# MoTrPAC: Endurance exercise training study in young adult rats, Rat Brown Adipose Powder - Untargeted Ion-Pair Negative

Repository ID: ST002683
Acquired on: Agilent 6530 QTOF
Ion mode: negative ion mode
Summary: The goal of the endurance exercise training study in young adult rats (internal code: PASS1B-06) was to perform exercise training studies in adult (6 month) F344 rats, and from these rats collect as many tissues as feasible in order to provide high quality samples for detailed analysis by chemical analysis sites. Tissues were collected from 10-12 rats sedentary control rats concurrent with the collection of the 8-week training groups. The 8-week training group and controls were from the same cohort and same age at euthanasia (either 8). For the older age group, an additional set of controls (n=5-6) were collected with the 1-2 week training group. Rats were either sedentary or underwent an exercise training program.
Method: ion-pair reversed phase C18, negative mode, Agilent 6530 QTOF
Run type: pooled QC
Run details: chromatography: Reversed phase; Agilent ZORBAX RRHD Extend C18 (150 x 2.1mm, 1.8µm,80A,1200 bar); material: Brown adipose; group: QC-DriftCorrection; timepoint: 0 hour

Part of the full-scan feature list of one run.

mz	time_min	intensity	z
667.356	15.80	5.6e3	1
396.147	15.80	4.0e3	-
848.546	15.80	2.2e3	1
352.210	15.82	2.9e3	-
349.236	15.82	2.7e3	-
790.594	15.82	2.3e3	1
974.384	15.83	3.6e3	1
313.169	15.83	2.6e3	-
593.479	15.83	2.5e3	1
613.340	15.83	2.5e3	-
1144.339	15.83	2.3e3	-
569.359	15.85	7.3e3	-
316.921	15.85	5.3e3	-
596.356	15.85	4.1e3	1
868.064	15.85	3.0e3	1
911.764	15.87	1.1e4	-
1081.718	15.87	7.9e3	1
602.349	15.87	7.6e3	-
610.373	15.87	7.4e3	1
1166.695	15.87	6.8e3	1
231.944	15.87	5.8e3	-
544.283	15.87	4.9e3	-
953.043	15.87	2.9e3	-
495.300	15.87	2.2e3	-
712.441	15.88	3.6e3	1
390.308	15.88	3.2e3	1
800.393	15.88	2.8e3	-
566.382	15.88	2.7e3	1
495.139	15.88	2.7e3	-
701.400	15.88	2.5e3	1
403.290	15.88	2.5e3	-
1122.995	15.88	2.4e3	-
715.415	15.90	1.0e4	1
450.299	15.90	3.2e3	-
755.445	15.90	2.7e3	1
665.093	15.90	2.3e3	-
580.118	15.90	2.2e3	-
744.287	15.92	9.5e3	1
829.266	15.92	7.3e3	1
914.243	15.92	5.5e3	1
250.145	15.92	4.9e3	-
999.219	15.92	4.6e3	1
1084.198	15.92	4.4e3	-
1169.176	15.92	3.6e3	-
1054.350	15.92	2.6e3	1
680.416	15.92	2.3e3	-
905.197	15.93	1.1e4	-
1032.369	15.93	9.7e3	1
390.227	15.93	7.6e3	1
990.176	15.93	7.5e3	-
387.253	15.93	6.7e3	1
1160.131	15.93	5.9e3	-
486.380	15.93	5.3e3	1
489.356	15.93	4.3e3	1
571.353	15.93	3.7e3	-
161.093	15.93	2.7e3	-
961.627	15.95	9.7e3	1
543.307	15.95	6.6e3	-
983.607	15.95	5.0e3	-
970.673	15.95	4.7e3	-
1173.628	15.97	7.4e3	1
828.613	15.97	6.7e3	1
543.304	15.97	5.3e3	-
1075.713	15.97	5.2e3	1
500.264	15.97	3.7e3	-
647.290	15.97	3.7e3	-
644.319	15.97	2.7e3	1
415.308	15.98	8.5e3	1
437.268	15.98	6.3e3	1
562.355	15.98	6.0e3	-
835.548	15.98	4.6e3	1
752.332	15.98	4.4e3	-
568.364	16.00	1.1e4	1
1190.720	16.00	8.2e3	1
834.533	16.00	5.3e3	-
143.991	16.00	5.2e3	-
749.358	16.00	4.8e3	1
746.383	16.00	4.2e3	1
1187.744	16.00	3.4e3	1
560.333	16.02	2.7e3	-
848.548	16.02	2.5e3	-
355.265	16.03	9.3e3	1
506.325	16.05	6.7e3	1
494.325	16.05	3.2e3	-
293.248	16.05	2.5e3	-
1056.818	16.07	4.4e3	1
945.576	16.07	4.3e3	1
811.677	16.07	4.3e3	1
615.458	16.08	1.1e4	1
419.240	16.08	1.1e4	1
425.189	16.08	5.6e3	1
618.433	16.08	4.7e3	1
504.216	16.08	2.8e3	1
948.552	16.08	2.7e3	1
507.191	16.08	2.2e3	-
398.177	16.08	2.2e3	-
501.247	16.08	2.2e3	-
437.144	16.10	7.8e3	1
608.393	16.10	5.1e3	1
549.343	16.10	3.7e3	1
434.170	16.10	2.3e3	-
611.368	16.12	8.7e3	-
612.354	16.12	4.6e3	-
608.397	16.12	3.6e3	1
130.944	16.13	4.6e3	-
1180.195	16.15	1.1e4	1
559.472	16.15	5.8e3	1
537.489	16.17	7.3e3	1
1096.220	16.17	5.2e3	1
669.459	16.17	3.2e3	-
416.242	16.18	9.1e3	1
413.268	16.18	7.5e3	1
854.628	16.18	5.7e3	1
732.454	16.18	3.0e3	1
670.463	16.20	1.1e4	1
451.204	16.20	8.7e3	1
611.544	16.20	5.4e3	1
886.613	16.20	4.8e3	1
889.591	16.20	4.6e3	1
530.232	16.20	4.2e3	1
717.504	16.20	2.7e3	-
460.186	16.20	2.6e3	-
527.258	16.20	2.4e3	-
939.740	16.20	2.4e3	1
463.160	16.22	1.0e4	1
889.724	16.22	7.4e3	1
533.207	16.22	3.2e3	1
752.466	16.22	2.9e3	-
313.169	16.22	2.5e3	-
536.181	16.22	2.5e3	-
424.192	16.22	2.3e3	-
971.728	16.22	2.2e3	-
495.311	16.23	2.2e3	-
771.480	16.25	4.0e3	1
818.627	16.25	2.3e3	1
549.292	16.28	1.1e4	1
804.225	16.28	5.8e3	1
889.202	16.28	5.0e3	1
1144.134	16.28	2.6e3	-
597.397	16.28	2.3e3	-
634.270	16.30	7.0e3	1
719.247	16.30	6.9e3	1
578.351	16.30	5.0e3	1
974.180	16.30	3.8e3	1
1059.158	16.30	2.7e3	1
373.297	16.32	4.2e3	-
546.316	16.32	2.4e3	-
569.358	16.33	4.1e3	1
410.162	16.35	3.7e3	-
351.251	16.35	2.5e3	-
418.299	16.35	2.5e3	-
354.227	16.35	2.3e3	-
868.064	16.37	3.6e3	-
566.381	16.37	2.2e3	1
665.095	16.38	2.4e3	-
445.369	16.40	1.2e4	1
708.328	16.40	3.9e3	1
1038.019	16.40	3.4e3	-
1122.996	16.40	3.2e3	-
391.291	16.40	2.8e3	-
492.320	16.42	4.1e3	-
684.346	16.42	3.9e3	1
444.315	16.42	3.7e3	-
604.365	16.42	3.4e3	-
596.393	16.43	7.7e3	1
386.328	16.43	4.9e3	1
390.312	16.43	3.0e3	-
443.248	16.43	2.8e3	-
939.278	16.43	2.7e3	1
389.268	16.45	7.9e3	1
392.242	16.45	7.4e3	1
467.286	16.45	4.0e3	-
953.041	16.45	3.8e3	-
854.301	16.45	3.3e3	1
468.286	16.45	2.3e3	-
769.324	16.45	2.2e3	-
481.124	16.47	3.0e3	-
651.079	16.48	3.5e3	-
1039.233	16.48	2.6e3	-
906.011	16.48	2.2e3	-
851.540	16.50	7.8e3	1
357.281	16.50	4.4e3	1
1166.696	16.52	9.8e3	-
580.117	16.52	2.7e3	-
354.227	16.53	5.4e3	-
351.253	16.53	4.3e3	-
352.246	16.53	2.8e3	-
980.434	16.57	2.4e3	1
685.489	16.57	2.2e3	1
748.486	16.58	3.6e3	1
772.513	16.58	2.5e3	1
848.549	16.60	3.6e3	-
571.372	16.62	5.3e3	1
459.330	16.62	4.6e3	1
572.312	16.63	3.0e3	1
1081.720	16.65	1.2e4	-
231.944	16.68	6.8e3	-
545.283	16.72	3.0e3	-
63.993	16.73	4.1e3	-
544.281	16.77	5.9e3	-
415.323	16.78	2.5e3	-
333.280	16.81	7.0e3	1
721.313	16.83	1.0e4	1
806.292	16.83	8.7e3	1
891.268	16.83	7.4e3	1
1061.224	16.83	4.5e3	1
1146.200	16.83	3.6e3	-
633.362	16.83	3.0e3	1
590.392	16.83	2.5e3	-
976.247	16.85	5.0e3	1
365.267	16.85	3.1e3	-
368.242	16.85	2.3e3	-
580.383	16.86	3.5e3	-
729.595	16.86	3.0e3	-
369.301	16.88	2.4e3	-
484.277	16.90	3.7e3	1
613.384	16.91	8.7e3	-
577.375	16.93	8.6e3	1
850.538	16.93	6.1e3	-
610.411	16.93	3.3e3	1
662.353	16.93	3.2e3	1
747.329	16.93	2.4e3	-
818.591	16.95	2.7e3	-
944.591	16.96	2.2e3	-
313.170	17.00	2.7e3	-
453.220	17.03	7.3e3	1
463.290	17.03	6.2e3	1
985.831	17.03	5.8e3	1
983.817	17.03	5.7e3	1
359.296	17.03	4.5e3	-
945.491	17.03	3.9e3	-
529.275	17.03	2.4e3	-
671.521	17.05	1.1e4	1
447.271	17.05	1.1e4	1
465.176	17.05	8.9e3	-
674.496	17.05	6.2e3	1
895.772	17.05	4.5e3	1
467.172	17.05	4.2e3	-
532.247	17.05	3.3e3	-
753.532	17.05	2.3e3	-
426.207	17.05	2.2e3	-
613.559	17.06	5.4e3	1
1011.862	17.06	4.7e3	1
1029.875	17.06	4.0e3	1
535.224	17.06	2.6e3	-
311.295	17.06	2.4e3	-
462.201	17.08	2.3e3	-
593.552	17.13	6.6e3	1
615.535	17.13	5.2e3	1
572.313	17.13	4.7e3	1
729.596	17.13	4.3e3	-
564.348	17.13	2.4e3	-
476.263	17.15	3.3e3	-
619.568	17.15	3.3e3	-
494.328	17.15	2.5e3	-
491.192	17.15	2.3e3	-
977.914	17.16	1.1e4	1
668.404	17.16	4.7e3	1
605.407	17.16	3.6e3	1
641.553	17.16	3.4e3	-
473.287	17.16	2.4e3	-
835.543	17.18	7.0e3	1
832.571	17.18	2.9e3	-
383.317	17.20	3.1e3	-
409.312	17.25	9.7e3	1
833.550	17.25	2.4e3	1
1115.446	17.25	2.3e3	-
945.491	17.26	6.2e3	-
1030.468	17.26	3.5e3	-
819.634	17.26	2.3e3	-
606.380	17.28	1.0e4	1
684.396	17.28	8.7e3	1
621.401	17.28	6.0e3	1
446.331	17.28	4.3e3	-
895.573	17.28	2.3e3	-
463.290	17.30	1.2e4	1
373.312	17.30	3.5e3	1
803.615	17.30	3.3e3	-
904.532	17.30	2.3e3	-
590.445	17.30	2.3e3	-
706.378	17.31	2.2e3	-
477.307	17.33	3.1e3	1
756.518	17.35	3.7e3	-
842.575	17.35	2.2e3	-
472.347	17.36	8.4e3	1
141.017	17.36	4.3e3	-
774.532	17.36	2.4e3	-
972.557	17.41	2.7e3	-
878.561	17.41	2.4e3	-
794.581	17.45	3.3e3	-
839.487	17.46	4.9e3	-
834.532	17.46	2.4e3	-
